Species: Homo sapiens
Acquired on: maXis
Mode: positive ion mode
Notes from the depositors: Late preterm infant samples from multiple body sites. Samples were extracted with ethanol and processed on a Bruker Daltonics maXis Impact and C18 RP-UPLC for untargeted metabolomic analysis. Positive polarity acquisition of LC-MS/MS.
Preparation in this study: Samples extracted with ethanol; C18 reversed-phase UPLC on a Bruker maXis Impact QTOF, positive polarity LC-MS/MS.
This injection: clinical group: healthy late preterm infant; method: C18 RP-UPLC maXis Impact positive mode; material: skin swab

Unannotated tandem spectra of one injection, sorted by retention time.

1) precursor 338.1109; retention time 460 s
    121.098 (17)
    207.053 (31)
    251.086 (20)
    338.113 (100)

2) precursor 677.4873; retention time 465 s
    337.106 (17)
    338.111 (3)
    365.139 (35)
    366.143 (7)
    677.487 (100)

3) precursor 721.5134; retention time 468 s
    337.107 (3)
    718.486 (2)
    719.483 (3)
    721.513 (100)

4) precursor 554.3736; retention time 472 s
    133.084 (4)
    551.361 (4)
    551.867 (3)
    554.376 (100)

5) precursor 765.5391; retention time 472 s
    337.106 (23)
    338.111 (5)
    451.271 (54)
    452.271 (13)
    762.500 (4)
    763.467 (5)
    765.538 (100)

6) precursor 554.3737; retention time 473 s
    133.088 (3)
    327.203 (3)
    551.370 (9)
    551.867 (4)
    552.358 (4)
    554.376 (100)

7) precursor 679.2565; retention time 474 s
    337.107 (44)
    338.106 (9)
    365.139 (100)
    366.142 (19)
    677.486 (69)

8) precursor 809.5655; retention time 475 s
    184.076 (3)
    337.109 (8)
    495.270 (3)
    807.542 (3)
    809.568 (100)

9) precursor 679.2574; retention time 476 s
    337.107 (50)
    338.108 (8)
    365.138 (100)
    366.142 (23)
    367.146 (5)
    677.486 (49)

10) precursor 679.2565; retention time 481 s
    337.107 (46)
    338.111 (11)
    365.139 (100)
    366.142 (18)
    677.486 (59)

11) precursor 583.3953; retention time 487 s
    267.161 (4)
    337.107 (2)
    581.391 (3)
    583.397 (100)

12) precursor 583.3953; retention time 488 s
    133.087 (5)
    177.115 (3)
    337.112 (3)
    558.018 (3)
    580.390 (2)
    581.395 (3)
    583.397 (100)

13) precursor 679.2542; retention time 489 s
    337.107 (42)
    338.109 (8)
    365.139 (100)
    366.142 (21)
    677.482 (5)

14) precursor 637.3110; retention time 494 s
    147.116 (6)
    337.026 (22)
    393.089 (33)
    394.093 (5)
    525.183 (33)
    526.187 (10)
    581.246 (100)
    582.250 (36)
    583.252 (6)
    637.310 (42)

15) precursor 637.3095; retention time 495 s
    147.118 (7)
    337.025 (28)
    393.088 (37)
    469.119 (7)
    525.183 (33)
    526.186 (9)
    581.245 (100)
    582.250 (31)
    583.252 (6)
    637.309 (37)

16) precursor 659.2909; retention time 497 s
    601.312 (3)
    657.455 (15)
    659.292 (100)

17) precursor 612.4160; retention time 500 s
    315.093 (2)
    337.101 (2)
    609.331 (3)
    609.385 (3)
    609.906 (3)
    612.417 (100)

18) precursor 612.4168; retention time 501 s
    175.112 (2)
    259.033 (2)
    315.095 (3)
    317.174 (2)
    337.104 (3)
    389.252 (2)
    609.366 (3)
    609.414 (2)
    610.415 (2)
    612.417 (100)

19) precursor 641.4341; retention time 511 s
    175.132 (4)
    325.198 (7)
    337.106 (6)
    639.450 (5)
    641.435 (100)

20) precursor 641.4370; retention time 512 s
    325.203 (6)
    337.109 (7)
    638.413 (2)
    638.935 (2)
    639.381 (3)
    639.422 (3)
    639.892 (3)
    641.435 (100)

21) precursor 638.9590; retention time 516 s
    117.091 (55)
    157.098 (43)
    175.135 (48)
    325.199 (96)
    337.104 (84)
    338.111 (44)
    635.439 (100)
    637.413 (70)

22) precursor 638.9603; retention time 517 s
    233.175 (51)
    325.205 (81)
    337.092 (72)
    635.487 (48)
    637.434 (100)

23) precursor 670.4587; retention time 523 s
    667.399 (8)
    667.515 (9)
    668.414 (3)
    670.456 (100)

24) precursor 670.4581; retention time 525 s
    117.091 (2)
    157.102 (2)
    175.130 (2)
    447.291 (2)
    563.369 (1)
    667.395 (3)
    667.513 (3)
    668.400 (2)
    668.508 (1)
    670.458 (100)

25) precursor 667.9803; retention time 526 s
    117.093 (62)
    157.102 (59)
    186.122 (80)
    233.172 (74)
    505.345 (80)
    664.474 (82)
    665.439 (72)
    665.494 (100)

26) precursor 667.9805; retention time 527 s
    186.123 (35)
    389.257 (70)
    447.297 (64)
    505.334 (56)
    563.371 (46)
    621.415 (51)
    664.478 (63)
    665.483 (100)
    666.453 (73)

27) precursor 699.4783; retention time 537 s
    117.091 (1)
    175.137 (2)
    337.113 (1)
    389.253 (1)
    447.295 (1)
    459.325 (1)
    621.423 (2)
    679.460 (2)
    697.467 (2)
    699.479 (100)

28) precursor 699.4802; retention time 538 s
    175.131 (1)
    186.123 (2)
    233.174 (1)
    337.108 (2)
    447.292 (1)
    505.335 (1)
    563.382 (1)
    679.463 (1)
    697.420 (1)
    699.478 (100)

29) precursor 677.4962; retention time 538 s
    108.086 (5)
    117.092 (8)
    137.107 (4)
    175.132 (5)
    337.105 (59)
    338.110 (8)
    365.137 (100)
    366.141 (24)

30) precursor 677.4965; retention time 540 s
    108.085 (5)
    117.093 (8)
    175.133 (7)
    337.106 (52)
    365.137 (100)
    366.141 (21)

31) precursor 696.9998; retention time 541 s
    117.092 (59)
    157.102 (75)
    175.136 (62)
    337.115 (50)
    384.326 (100)
    389.261 (81)
    447.291 (48)
    665.592 (71)
    694.473 (55)
    695.461 (80)

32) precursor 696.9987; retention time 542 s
    117.092 (6)
    131.089 (5)
    355.295 (12)
    384.327 (100)
    385.330 (10)
    401.354 (44)
    402.356 (5)
    447.295 (5)
    665.597 (33)
    695.445 (5)

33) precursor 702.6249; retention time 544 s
    365.134 (12)
    384.328 (71)
    385.333 (21)
    401.354 (39)
    665.596 (20)
    666.600 (13)
    698.974 (15)
    699.477 (100)
    699.980 (68)
    700.482 (44)

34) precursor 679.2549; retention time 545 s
    337.106 (41)
    338.107 (9)
    365.137 (100)
    366.139 (21)
    367.142 (5)
    381.383 (21)
    645.632 (26)
    646.638 (7)

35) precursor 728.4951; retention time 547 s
    389.258 (2)
    724.955 (3)
    725.421 (3)
    725.493 (18)
    725.833 (22)
    726.165 (16)
    726.504 (6)
    728.500 (100)

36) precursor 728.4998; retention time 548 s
    117.094 (3)
    175.134 (3)
    679.476 (2)
    724.968 (2)
    725.502 (14)
    725.832 (14)
    726.168 (12)
    726.506 (6)
    726.829 (3)
    728.499 (100)

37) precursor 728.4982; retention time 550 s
    117.091 (1)
    389.250 (1)
    447.290 (1)
    505.337 (2)
    725.499 (7)
    725.834 (7)
    726.171 (4)
    726.503 (2)
    726.837 (2)
    728.500 (100)

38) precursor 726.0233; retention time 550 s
    115.077 (41)
    117.092 (72)
    389.252 (39)
    447.287 (51)
    505.329 (34)
    563.378 (34)
    621.416 (53)
    723.395 (100)
    724.392 (35)
    724.469 (52)

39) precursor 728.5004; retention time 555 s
    117.091 (1)
    175.133 (1)
    337.103 (5)
    389.254 (2)
    725.499 (10)
    725.833 (10)
    726.167 (9)
    726.501 (5)
    726.837 (3)
    728.498 (100)

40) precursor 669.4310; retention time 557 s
    87.043 (5)
    646.429 (5)
    647.414 (5)
    667.411 (8)
    669.428 (100)

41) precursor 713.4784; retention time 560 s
    108.085 (10)
    186.129 (11)
    233.177 (12)
    337.105 (11)
    389.251 (11)
    447.289 (10)
    621.426 (8)
    679.463 (9)
    711.439 (15)
    713.479 (100)

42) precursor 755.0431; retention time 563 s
    115.074 (42)
    117.091 (47)
    186.123 (69)
    337.106 (80)
    447.290 (77)
    505.338 (88)
    563.376 (100)
    679.460 (80)
    680.466 (42)
    737.493 (51)

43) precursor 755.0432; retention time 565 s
    157.102 (60)
    157.120 (54)
    233.178 (60)
    389.257 (74)
    447.287 (100)
    505.338 (85)
    563.380 (60)
    621.421 (64)
    679.473 (70)
    738.521 (56)

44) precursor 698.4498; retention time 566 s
    175.134 (5)
    337.107 (6)
    384.331 (5)
    675.442 (6)
    698.452 (100)

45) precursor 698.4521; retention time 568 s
    117.091 (5)
    337.110 (5)
    384.327 (11)
    533.341 (5)
    675.451 (5)
    698.452 (100)

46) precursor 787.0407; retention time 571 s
    337.102 (2)
    447.292 (2)
    505.333 (3)
    563.387 (2)
    737.511 (2)
    785.519 (3)
    787.044 (100)

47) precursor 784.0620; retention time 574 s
    117.092 (86)
    157.104 (60)
    175.135 (55)
    389.247 (38)
    447.286 (98)
    505.336 (100)
    563.369 (45)
    564.388 (60)
    621.423 (49)
    679.465 (74)

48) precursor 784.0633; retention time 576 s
    115.075 (32)
    117.091 (56)
    175.133 (57)
    389.248 (33)
    447.291 (100)
    505.332 (52)
    563.374 (63)
    621.424 (58)
    679.459 (47)
    725.497 (33)

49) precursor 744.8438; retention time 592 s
    87.045 (7)
    175.134 (7)
    337.107 (6)
    744.844 (100)

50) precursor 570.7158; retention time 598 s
    232.122 (5)
    233.113 (6)
    249.067 (4)
    261.135 (5)
    570.722 (100)

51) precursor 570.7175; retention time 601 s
    203.087 (5)
    232.112 (7)
    249.058 (4)
    337.096 (4)
    429.284 (4)
    570.721 (100)

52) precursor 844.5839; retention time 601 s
    157.121 (2)
    186.124 (1)
    313.187 (2)
    337.107 (2)
    447.289 (2)
    505.336 (3)
    563.379 (2)
    621.424 (2)
    737.504 (2)
    844.584 (100)

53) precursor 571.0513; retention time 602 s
    203.093 (6)
    247.044 (4)
    261.132 (4)
    571.053 (100)

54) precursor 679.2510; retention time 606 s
    337.105 (39)
    338.112 (9)
    365.137 (100)
    366.138 (26)
    367.143 (4)
    677.409 (11)

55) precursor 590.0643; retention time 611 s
    204.098 (4)
    232.108 (2)
    249.064 (2)
    261.130 (2)
    331.209 (2)
    365.147 (2)
    389.252 (2)
    481.235 (2)
    505.329 (3)
    590.064 (100)

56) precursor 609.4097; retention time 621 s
    174.071 (5)
    609.414 (100)

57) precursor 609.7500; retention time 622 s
    438.292 (3)
    609.747 (100)

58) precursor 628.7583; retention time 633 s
    117.091 (4)
    232.114 (4)
    268.876 (5)
    286.887 (5)
    380.752 (3)
    467.309 (3)
    467.811 (3)
    626.039 (3)
    628.761 (100)

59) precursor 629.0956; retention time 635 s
    115.078 (3)
    174.072 (3)
    286.883 (4)
    371.247 (3)
    380.238 (3)
    447.295 (3)
    505.335 (4)
    563.380 (3)
    621.415 (5)
    629.095 (100)

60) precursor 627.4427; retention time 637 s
    155.080 (8)
    174.071 (11)
    232.115 (12)
    389.255 (6)
    447.296 (9)
    542.011 (8)
    621.418 (7)
    624.035 (100)
    624.370 (9)
    625.041 (17)

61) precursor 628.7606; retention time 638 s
    155.078 (2)
    174.073 (4)
    380.245 (2)
    389.253 (2)
    438.289 (2)
    447.296 (4)
    467.310 (2)
    563.379 (2)
    621.420 (3)
    628.760 (100)

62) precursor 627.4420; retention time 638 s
    155.079 (10)
    174.072 (7)
    203.091 (10)
    232.117 (8)
    389.251 (9)
    447.289 (8)
    505.335 (11)
    563.376 (8)
    624.035 (100)
    625.037 (11)

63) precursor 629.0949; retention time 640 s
    286.885 (2)
    389.255 (2)
    409.262 (2)
    438.289 (3)
    447.294 (4)
    467.309 (2)
    496.332 (2)
    505.335 (2)
    563.376 (2)
    629.094 (100)

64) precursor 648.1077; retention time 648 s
    117.093 (3)
    157.117 (3)
    337.105 (34)
    338.108 (6)
    438.289 (5)
    447.297 (4)
    467.303 (3)
    563.381 (5)
    621.417 (7)
    648.109 (100)

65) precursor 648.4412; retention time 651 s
    117.093 (3)
    337.105 (14)
    338.107 (2)
    380.250 (2)
    389.252 (2)
    409.270 (2)
    447.292 (3)
    505.340 (3)
    621.421 (2)
    648.442 (100)

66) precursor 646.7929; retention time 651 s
    203.094 (34)
    337.104 (100)
    380.244 (30)
    389.251 (48)
    447.293 (39)
    467.306 (36)
    505.339 (35)
    525.349 (28)
    563.376 (60)
    621.422 (41)

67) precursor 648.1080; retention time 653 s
    175.133 (2)
    337.107 (10)
    389.250 (3)
    438.286 (3)
    447.293 (4)
    467.310 (3)
    496.331 (3)
    505.337 (3)
    621.420 (3)
    648.107 (100)

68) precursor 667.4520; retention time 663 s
    175.133 (5)
    380.243 (4)
    389.255 (4)
    438.293 (7)
    447.294 (5)
    467.309 (5)
    496.331 (4)
    505.336 (8)
    621.420 (7)
    667.454 (100)

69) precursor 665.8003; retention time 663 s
    117.092 (59)
    186.124 (50)
    389.246 (62)
    409.266 (57)
    438.288 (100)
    467.810 (55)
    496.331 (54)
    563.376 (99)
    621.420 (61)
    663.454 (58)

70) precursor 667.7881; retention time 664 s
    117.092 (3)
    351.227 (4)
    409.267 (4)
    438.289 (5)
    447.293 (6)
    496.332 (3)
    496.831 (4)
    621.424 (4)
    622.429 (3)
    667.788 (100)

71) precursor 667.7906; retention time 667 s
    380.250 (4)
    389.250 (6)
    409.268 (4)
    438.290 (6)
    447.292 (5)
    467.308 (6)
    505.335 (4)
    563.380 (5)
    621.421 (4)
    667.790 (100)

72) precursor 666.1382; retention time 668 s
    117.091 (57)
    389.254 (70)
    409.268 (57)
    438.293 (64)
    438.793 (56)
    447.295 (99)
    467.308 (87)
    505.337 (73)
    563.382 (70)
    621.422 (100)

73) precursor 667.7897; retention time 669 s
    117.091 (3)
    389.254 (4)
    409.271 (2)
    438.290 (4)
    447.296 (4)
    467.310 (3)
    505.335 (3)
    563.377 (3)
    621.416 (4)
    667.790 (100)

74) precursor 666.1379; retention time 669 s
    380.245 (51)
    389.253 (62)
    409.267 (75)
    409.772 (53)
    438.289 (85)
    447.292 (100)
    467.308 (89)
    496.332 (49)
    505.337 (76)
    621.418 (61)

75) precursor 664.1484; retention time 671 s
    380.247 (61)
    389.254 (80)
    409.267 (89)
    438.287 (84)
    447.293 (82)
    467.308 (100)
    467.812 (51)
    496.835 (49)
    505.334 (67)
    621.420 (84)

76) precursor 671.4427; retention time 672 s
    286.884 (4)
    667.452 (5)
    667.789 (85)
    668.123 (100)
    668.458 (77)
    668.791 (21)
    669.126 (7)

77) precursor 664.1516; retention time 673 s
    380.745 (56)
    389.252 (72)
    409.265 (85)
    438.286 (88)
    447.292 (100)
    467.308 (94)
    467.811 (62)
    505.335 (66)
    563.376 (62)
    621.422 (55)

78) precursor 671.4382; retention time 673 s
    286.886 (6)
    667.457 (10)
    667.789 (97)
    668.123 (100)
    668.459 (77)
    668.791 (23)
    669.124 (8)

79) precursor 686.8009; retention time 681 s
    371.243 (4)
    380.252 (5)
    438.289 (5)
    447.291 (5)
    467.306 (4)
    467.814 (4)
    505.334 (5)
    621.418 (4)
    679.466 (5)
    686.801 (100)

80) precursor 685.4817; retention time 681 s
    117.091 (79)
    337.107 (63)
    389.249 (91)
    409.268 (95)
    438.289 (62)
    447.298 (81)
    496.330 (68)
    505.335 (60)
    621.421 (71)
    679.461 (100)

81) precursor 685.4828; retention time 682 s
    337.107 (80)
    389.252 (72)
    409.266 (100)
    438.285 (76)
    447.291 (72)
    496.327 (82)
    505.333 (81)
    563.376 (68)
    621.414 (63)
    679.464 (100)

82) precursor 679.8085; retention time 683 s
    175.133 (11)
    337.104 (51)
    338.107 (12)
    365.135 (100)
    366.140 (27)
    380.243 (11)
    409.267 (13)
    447.290 (16)
    467.309 (23)
    677.413 (13)

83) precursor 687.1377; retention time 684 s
    117.092 (3)
    380.246 (5)
    389.251 (4)
    438.287 (6)
    467.307 (7)
    496.325 (4)
    505.334 (4)
    621.422 (4)
    679.461 (6)
    687.137 (100)

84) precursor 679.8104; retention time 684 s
    117.091 (15)
    337.105 (46)
    365.137 (100)
    366.140 (23)
    409.265 (17)
    438.289 (20)
    467.309 (22)
    496.332 (21)
    505.335 (16)
    621.418 (15)

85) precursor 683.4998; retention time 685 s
    313.200 (58)
    380.247 (63)
    380.748 (72)
    389.253 (95)
    409.266 (100)
    438.288 (86)
    438.793 (61)
    447.293 (88)
    505.331 (75)
    679.463 (73)

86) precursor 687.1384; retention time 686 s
    389.252 (4)
    409.268 (5)
    438.289 (5)
    447.293 (6)
    467.310 (5)
    496.330 (6)
    505.337 (6)
    621.419 (4)
    679.462 (5)
    687.137 (100)

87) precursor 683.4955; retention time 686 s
    365.138 (67)
    380.245 (67)
    438.289 (97)
    438.788 (65)
    447.288 (100)
    467.308 (88)
    496.330 (67)
    505.334 (74)
    621.422 (75)
    679.458 (79)

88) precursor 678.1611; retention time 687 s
    313.200 (13)
    337.105 (39)
    365.136 (100)
    366.142 (13)
    380.244 (13)
    409.268 (22)
    438.288 (22)
    447.289 (17)
    467.308 (17)
    496.330 (16)

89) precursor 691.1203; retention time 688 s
    687.137 (13)
    687.472 (100)
    687.804 (67)
    688.137 (35)
    688.476 (10)

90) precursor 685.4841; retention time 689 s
    389.250 (75)
    409.270 (98)
    438.288 (100)
    447.294 (83)
    467.306 (75)
    496.330 (67)
    505.337 (71)
    563.377 (67)
    621.419 (86)
    679.455 (74)

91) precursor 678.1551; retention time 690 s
    175.133 (16)
    337.105 (52)
    365.136 (100)
    366.141 (19)
    380.244 (23)
    389.252 (26)
    438.290 (34)
    447.293 (21)
    467.309 (17)
    525.350 (17)

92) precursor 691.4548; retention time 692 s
    174.071 (5)
    209.033 (5)
    365.146 (7)
    505.329 (5)
    563.376 (7)
    687.476 (22)
    687.806 (100)
    688.137 (45)
    688.470 (18)
    688.800 (4)

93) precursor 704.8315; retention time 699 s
    365.137 (100)
    380.247 (19)
    409.267 (16)
    409.765 (15)
    438.287 (17)
    467.311 (12)
    496.332 (13)
    505.339 (16)
    621.413 (15)
    679.456 (19)

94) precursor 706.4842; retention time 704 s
    117.092 (4)
    365.136 (14)
    380.249 (5)
    409.267 (4)
    438.286 (6)
    467.310 (7)
    505.338 (4)
    621.416 (4)
    679.460 (7)
    706.483 (100)

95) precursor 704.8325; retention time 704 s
    117.091 (48)
    365.135 (100)
    380.244 (44)
    409.267 (45)
    438.287 (58)
    447.292 (52)
    505.333 (42)
    563.377 (47)
    621.419 (53)
    679.464 (44)

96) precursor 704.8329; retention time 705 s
    365.138 (100)
    380.245 (64)
    409.270 (60)
    438.287 (86)
    447.297 (84)
    467.309 (71)
    496.331 (87)
    525.356 (57)
    563.381 (58)
    679.465 (71)

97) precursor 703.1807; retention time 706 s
    365.137 (92)
    389.252 (75)
    438.288 (100)
    438.788 (87)
    447.294 (99)
    467.308 (90)
    496.327 (81)
    505.335 (95)
    525.349 (93)
    621.421 (93)

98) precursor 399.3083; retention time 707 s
    115.965 (17)
    116.972 (5)
    397.303 (8)
    399.308 (100)

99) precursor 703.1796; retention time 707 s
    117.091 (58)
    365.135 (83)
    380.246 (60)
    409.268 (100)
    438.288 (75)
    467.311 (90)
    496.330 (81)
    505.338 (63)
    621.419 (70)
    679.460 (74)

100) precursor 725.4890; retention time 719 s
    244.170 (5)
    351.231 (5)
    389.244 (5)
    438.282 (6)
    505.327 (5)
    563.375 (9)
    583.384 (5)
    621.419 (8)
    725.497 (100)
